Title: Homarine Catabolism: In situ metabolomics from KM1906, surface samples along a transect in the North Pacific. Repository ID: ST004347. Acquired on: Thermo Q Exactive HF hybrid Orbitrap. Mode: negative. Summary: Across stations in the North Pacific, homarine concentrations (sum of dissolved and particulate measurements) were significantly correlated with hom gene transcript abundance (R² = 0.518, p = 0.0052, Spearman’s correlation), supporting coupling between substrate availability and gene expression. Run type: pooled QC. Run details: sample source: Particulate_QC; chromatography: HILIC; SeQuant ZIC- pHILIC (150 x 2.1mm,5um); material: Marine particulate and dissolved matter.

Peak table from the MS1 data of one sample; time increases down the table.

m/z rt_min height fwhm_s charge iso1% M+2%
268.733 8.20 7.5e4 5 - - -
95.975 8.20 7.2e4 17 - - -
86.024 8.20 7.0e4 7 - - -
95.028 8.20 6.9e4 7 - - -
259.979 8.22 5.6e4 6 - - -
109.040 8.23 3.9e5 6 - - -
107.035 8.23 2.8e5 5 - - -
68.013 8.23 1.5e5 11 - - -
222.765 8.23 1.1e5 45 - - -
312.851 8.23 1.0e5 27 - - -
110.035 8.23 9.3e4 6 - - -
121.051 8.23 7.4e4 5 - - -
211.912 8.25 3.6e5 6 - - -
80.877 8.25 3.1e5 8 - - -
78.881 8.25 2.5e5 8 - - -
333.859 8.25 2.3e5 87 - - -
180.052 8.25 2.0e5 11 - - -
80.955 8.25 1.5e5 11 - - -
145.051 8.25 1.5e5 10 - - -
78.955 8.25 1.4e5 8 - - -
94.931 8.25 1.3e5 7 - - -
159.066 8.25 7.3e4 5 - - -
150.067 8.25 6.2e4 5 - - -
76.990 8.26 2.0e5 44 - - -
123.901 8.26 9.2e4 5 - - -
199.993 8.28 1.1e5 16 - - -
281.249 8.28 8.9e4 53 - - -
219.175 8.28 8.1e4 12 - - -
281.917 8.28 5.9e4 8 - - -
262.729 8.31 9.9e4 18 - - -
292.005 8.31 6.4e4 7 - - -
257.734 8.31 6.4e4 9 - - -
157.012 8.32 7.9e4 10 - - -
258.733 8.34 1.3e5 16 - - -
260.731 8.34 1.3e5 20 - - -
138.019 8.34 1.1e5 20 - - -
284.733 8.34 7.8e4 18 - - -
91.029 8.35 2.5e5 9 - - -
92.024 8.35 2.1e5 4 - - -
65.013 8.35 2.0e5 5 - - -
120.056 8.35 1.6e5 5 - - -
231.934 8.35 1.5e5 53 - - -
123.055 8.35 1.2e5 9 - - -
212.017 8.35 1.0e5 4 - - -
132.899 8.35 8.6e4 51 - - -
105.045 8.35 7.8e4 4 - - -
80.902 8.37 8.2e4 21 - - -
201.991 8.38 1.1e5 19 - - -
152.035 8.38 6.5e4 8 - - -
96.959 8.40 3.0e5 60 - - -
101.023 8.40 1.0e5 25 - - -
134.035 8.40 9.1e4 11 - - -
163.062 8.40 8.5e4 7 - - -
116.071 8.41 2.4e5 26 - - -
540.770 8.41 8.0e4 10 - - -
231.966 8.43 3.0e5 14 - - -
160.097 8.43 2.1e5 15 - - -
78.954 8.43 1.5e5 12 - - -
302.007 8.43 1.5e5 27 - - -
232.966 8.43 1.3e5 17 - - -
133.015 8.44 2.5e5 9 - - -
136.012 8.44 1.2e5 16 - - -
181.047 8.44 8.3e4 11 - - -
234.964 8.46 1.6e5 17 - - -
124.121 8.46 1.4e5 32 - - -
80.929 8.46 9.0e4 22 - - -
117.091 8.46 8.5e4 43 - - -
212.132 8.46 8.4e4 31 - - -
173.082 8.46 5.0e4 9 - - -
229.968 8.47 3.3e5 15 - - -
139.016 8.47 2.2e5 43 - - -
212.235 8.47 1.9e5 18 - - -
186.018 8.47 1.8e5 16 - - -
300.009 8.47 1.5e5 32 - - -
74.961 8.47 1.1e5 28 - - -
189.016 8.47 9.5e4 16 - - -
98.024 8.47 9.0e4 37 - - -
95.975 8.47 8.0e4 25 - - -
178.054 8.47 6.9e4 6 - - -
235.930 8.49 1.2e5 40 - - -
435.782 8.49 8.2e4 13 - - -
151.039 8.49 7.6e4 13 - - -
214.783 8.50 1.4e5 14 - - -
437.781 8.50 8.9e4 14 - - -
188.015 8.50 8.4e4 14 - - -
290.007 8.50 7.2e4 7 - - -
80.728 8.50 5.6e4 6 - - -
174.906 8.52 3.7e5 21 - - -
61.998 8.52 1.3e5 7 - - -
152.038 8.52 1.3e5 12 - - -
256.886 8.52 9.4e4 35 - - -
176.817 8.52 8.9e4 18 - - -
176.904 8.53 3.3e5 21 - - -
233.932 8.53 2.8e5 26 - - -
372.118 8.53 8.8e4 27 - - -
112.998 8.53 6.5e4 8 - - -
314.849 8.53 5.5e4 9 - - -
216.898 8.56 3.3e5 33 - - -
178.815 8.56 1.4e5 15 - - -
270.112 8.56 1.2e5 13 - - -
